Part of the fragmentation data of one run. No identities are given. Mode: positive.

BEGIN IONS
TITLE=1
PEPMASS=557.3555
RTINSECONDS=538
80.9509 2
121.0690 2
128.9598 1
184.8972 2
213.1216 1
277.2244 2
557.3542 100
END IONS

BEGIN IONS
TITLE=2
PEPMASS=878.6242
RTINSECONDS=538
89.0624 1
117.0937 1
133.0916 1
146.0989 1
254.2206 2
255.2275 1
298.2515 1
878.6233 100
END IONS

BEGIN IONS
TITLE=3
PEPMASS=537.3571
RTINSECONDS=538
184.8957 3
282.2891 8
283.2915 2
299.3166 2
359.2314 1
535.3406 76
535.8413 38
537.3557 100
END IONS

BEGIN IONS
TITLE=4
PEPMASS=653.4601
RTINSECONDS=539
184.8960 5
653.4576 100
END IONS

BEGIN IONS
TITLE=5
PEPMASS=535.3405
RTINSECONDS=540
184.8958 4
242.8557 4
256.2710 3
282.2865 7
299.3180 3
463.2784 4
495.3140 18
496.3165 6
497.3213 3
535.3400 100
END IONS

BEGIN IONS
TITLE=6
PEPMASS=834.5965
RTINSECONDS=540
133.0899 1
175.1393 1
254.2195 1
298.2499 1
814.6188 1
834.5957 100
END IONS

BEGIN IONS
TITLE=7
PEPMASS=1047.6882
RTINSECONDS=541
233.1806 5
538.5367 9
539.5470 5
552.5648 5
1047.6935 100
END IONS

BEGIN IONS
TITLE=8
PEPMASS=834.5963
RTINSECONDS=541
133.0908 3
184.0776 3
255.2257 3
831.5455 1
834.5961 100
END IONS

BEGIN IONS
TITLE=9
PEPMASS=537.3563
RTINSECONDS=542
82.9499 2
184.8949 5
282.2876 10
346.7964 2
495.3162 3
496.3098 2
535.3417 4
537.3560 100
END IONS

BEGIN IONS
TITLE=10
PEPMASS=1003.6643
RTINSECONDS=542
89.0615 3
144.0844 3
284.8207 3
1003.6646 100
END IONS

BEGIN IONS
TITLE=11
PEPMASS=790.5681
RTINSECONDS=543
133.0895 1
184.0796 1
184.8967 1
216.9292 1
233.1797 1
254.2198 1
790.5680 100
END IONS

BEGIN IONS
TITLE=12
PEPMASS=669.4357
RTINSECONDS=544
669.3509 2
669.4393 100
END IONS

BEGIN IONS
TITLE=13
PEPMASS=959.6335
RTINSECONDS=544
117.0917 4
959.6356 100
END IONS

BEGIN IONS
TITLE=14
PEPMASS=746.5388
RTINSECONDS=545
254.2195 1
493.3356 1
746.5409 100
END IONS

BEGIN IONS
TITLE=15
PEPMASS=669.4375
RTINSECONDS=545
184.8939 4
284.8239 2
669.4374 100
END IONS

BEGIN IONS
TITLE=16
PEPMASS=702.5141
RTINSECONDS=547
184.8962 1
431.2908 1
449.3052 1
702.5113 100
END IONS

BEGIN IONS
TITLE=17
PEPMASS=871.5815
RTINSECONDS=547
871.4612 2
871.5803 100
END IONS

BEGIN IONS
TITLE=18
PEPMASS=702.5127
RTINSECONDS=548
184.8945 1
431.2901 1
449.3033 1
702.5119 100
END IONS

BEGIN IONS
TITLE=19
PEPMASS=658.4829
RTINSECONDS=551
184.8942 3
201.1687 1
247.1713 1
275.2168 1
357.2891 5
405.2760 3
658.4840 100
END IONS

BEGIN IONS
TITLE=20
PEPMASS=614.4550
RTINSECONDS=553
162.9084 2
184.8959 3
502.3286 2
614.4562 100
END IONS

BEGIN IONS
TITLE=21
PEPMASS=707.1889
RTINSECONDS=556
184.8922 5
269.0070 3
281.0603 4
287.0180 3
299.0650 4
346.7941 3
355.0778 9
356.0931 4
357.0827 8
707.1891 100
END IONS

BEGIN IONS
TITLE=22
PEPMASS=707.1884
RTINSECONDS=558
73.0494 5
223.0662 4
284.8210 4
342.7839 5
355.0838 7
356.0798 4
357.0756 7
361.0354 4
446.7266 4
707.1880 100
END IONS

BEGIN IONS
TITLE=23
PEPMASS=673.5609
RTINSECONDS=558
227.1483 8
245.1604 13
309.2652 47
310.2701 12
337.2615 29
338.2661 10
355.2734 100
356.2760 28
373.2851 10
670.4375 24
END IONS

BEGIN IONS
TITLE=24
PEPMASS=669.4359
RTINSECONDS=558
201.1681 6
227.1498 9
245.1640 10
309.2664 38
337.2614 28
341.0253 7
355.2744 95
356.2792 8
373.2823 11
669.4358 100
END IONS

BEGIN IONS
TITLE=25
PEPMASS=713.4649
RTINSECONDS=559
184.8916 3
201.1680 4
414.3119 4
447.7329 3
710.1862 17
711.1828 12
713.4641 100
END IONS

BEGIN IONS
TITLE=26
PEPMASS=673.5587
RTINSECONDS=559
245.1604 15
309.2661 46
310.2706 11
337.2619 33
338.2641 9
355.2729 100
356.2768 31
357.2850 7
373.2829 9
670.4401 13
END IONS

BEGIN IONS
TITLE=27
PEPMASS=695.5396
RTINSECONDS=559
80.9513 1
190.9071 1
337.2435 1
395.2604 1
693.5222 1
695.5413 100
END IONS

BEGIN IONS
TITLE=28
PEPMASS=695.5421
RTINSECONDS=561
184.8948 3
190.9067 3
321.2599 3
337.2382 5
342.7792 3
395.2604 3
396.2699 3
693.5230 7
695.5396 100
END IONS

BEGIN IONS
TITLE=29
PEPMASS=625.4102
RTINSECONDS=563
393.9825 3
455.9984 3
476.0076 2
477.9996 4
540.0220 13
541.0225 3
558.0310 3
622.0460 100
623.0474 25
625.4081 22
END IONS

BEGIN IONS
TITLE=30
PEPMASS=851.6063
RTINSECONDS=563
184.0804 2
227.2027 3
346.7994 1
808.0189 2
849.6409 2
851.6091 100
END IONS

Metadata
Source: Homo sapiens
MS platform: maXis
Preparation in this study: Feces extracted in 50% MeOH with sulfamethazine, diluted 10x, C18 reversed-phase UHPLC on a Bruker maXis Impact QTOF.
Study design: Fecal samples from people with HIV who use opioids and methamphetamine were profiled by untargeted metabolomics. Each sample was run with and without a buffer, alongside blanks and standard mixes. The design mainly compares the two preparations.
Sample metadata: method: C18 RP-UHPLC, Bruker maXis Impact; treatment: with buffer; material: feces; clinical group: HIV infection with opioid and methamphetamine addiction; extract: 50% methanol
Data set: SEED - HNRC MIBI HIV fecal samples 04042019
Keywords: CMI, SEED, HIV, fecal, Human
MassIVE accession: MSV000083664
